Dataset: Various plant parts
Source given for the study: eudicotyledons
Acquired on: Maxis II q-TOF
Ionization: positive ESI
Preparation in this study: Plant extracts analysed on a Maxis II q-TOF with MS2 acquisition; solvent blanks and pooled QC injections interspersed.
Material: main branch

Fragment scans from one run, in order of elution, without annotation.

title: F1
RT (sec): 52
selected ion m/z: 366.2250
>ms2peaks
72.083 : 12
156.138 : 61
157.140 : 6
183.148 : 100
184.150 : 10
193.085 : 8
209.133 : 6
225.122 : 6
239.144 : 8
253.124 : 9
267.173 : 15
271.129 : 6
277.158 : 7
285.181 : 9
295.168 : 38
296.171 : 6
313.178 : 42
314.180 : 9

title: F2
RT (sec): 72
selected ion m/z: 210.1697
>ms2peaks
75.903 : 15
82.067 : 32
83.075 : 12
85.103 : 20
100.110 : 81
105.033 : 27
121.106 : 11
128.079 : 12
132.968 : 11
138.123 : 60
149.058 : 100
150.940 : 23
152.006 : 71
168.077 : 30
168.945 : 63
169.080 : 20
184.167 : 41
194.015 : 17

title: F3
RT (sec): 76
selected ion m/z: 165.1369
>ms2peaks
83.076 : 25
84.082 : 4
91.867 : 5
96.083 : 5
108.080 : 6
110.093 : 16
121.104 : 13
123.093 : 9
124.088 : 69
137.038 : 5
137.054 : 4
137.105 : 9
138.068 : 4
138.126 : 100
139.130 : 9
148.094 : 10
149.100 : 7
165.138 : 24

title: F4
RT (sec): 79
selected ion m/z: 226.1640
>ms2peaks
73.088 : 11
82.068 : 100
83.053 : 17
93.077 : 9
100.075 : 39
100.093 : 12
101.073 : 44
105.036 : 20
153.052 : 20
167.040 : 9
171.117 : 8
186.216 : 9
207.057 : 13
207.134 : 9
207.168 : 10
208.145 : 11
209.135 : 65
212.032 : 20

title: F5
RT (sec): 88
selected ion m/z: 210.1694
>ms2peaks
81.997 : 22
96.095 : 19
100.099 : 21
117.095 : 25
122.953 : 16
138.126 : 70
149.060 : 20
150.069 : 45
150.930 : 15
151.081 : 17
152.008 : 100
153.069 : 19
165.137 : 58
168.077 : 75
168.944 : 94
193.098 : 18
193.161 : 29
194.117 : 40

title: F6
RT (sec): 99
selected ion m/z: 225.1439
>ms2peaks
85.032 : 11
95.013 : 9
119.067 : 12
122.057 : 9
123.083 : 10
132.982 : 10
161.968 : 9
164.923 : 10
165.133 : 10
169.103 : 9
183.140 : 9
198.150 : 12
203.120 : 11
207.054 : 9
207.122 : 10
208.068 : 10
211.138 : 11
225.146 : 100

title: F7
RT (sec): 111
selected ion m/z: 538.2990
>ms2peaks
283.169 : 8
301.179 : 5
311.161 : 5
329.174 : 10
343.189 : 5
389.197 : 4
403.212 : 6
421.222 : 100
422.223 : 23
461.253 : 12
462.257 : 5

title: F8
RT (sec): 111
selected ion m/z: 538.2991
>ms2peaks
283.170 : 7
301.175 : 7
311.163 : 7
329.174 : 10
343.189 : 9
389.200 : 5
403.210 : 7
421.222 : 100
422.225 : 29
423.229 : 6
461.253 : 13
462.255 : 5

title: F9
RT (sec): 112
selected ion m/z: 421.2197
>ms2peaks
149.096 : 22
157.051 : 18
157.123 : 100
195.096 : 18
215.163 : 25
229.121 : 18
233.172 : 16
265.155 : 25
283.166 : 46
283.196 : 14
293.152 : 26
297.201 : 15
311.158 : 28
329.178 : 29
389.192 : 25
407.296 : 35
407.340 : 15
421.223 : 79

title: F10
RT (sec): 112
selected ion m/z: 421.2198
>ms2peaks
135.118 : 14
149.096 : 12
157.121 : 18
179.070 : 35
179.100 : 13
191.104 : 12
193.082 : 20
213.125 : 20
215.162 : 13
229.119 : 11
231.103 : 12
241.124 : 12
279.164 : 12
283.168 : 31
311.163 : 20
329.172 : 22
407.302 : 19
421.222 : 100

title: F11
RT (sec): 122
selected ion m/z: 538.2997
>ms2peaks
283.166 : 10
301.178 : 6
311.161 : 7
329.174 : 10
343.191 : 6
389.195 : 7
403.211 : 7
421.222 : 100
422.225 : 30
423.226 : 4
437.173 : 6
461.253 : 17
462.257 : 5

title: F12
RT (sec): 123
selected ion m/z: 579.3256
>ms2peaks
83.053 : 13
171.083 : 12
177.108 : 14
189.130 : 18
229.155 : 19
239.157 : 14
263.169 : 12
293.151 : 100
294.160 : 12
311.158 : 33
312.163 : 18
333.144 : 11
411.175 : 16
433.220 : 52
437.196 : 12
511.232 : 77
533.218 : 13
533.278 : 11
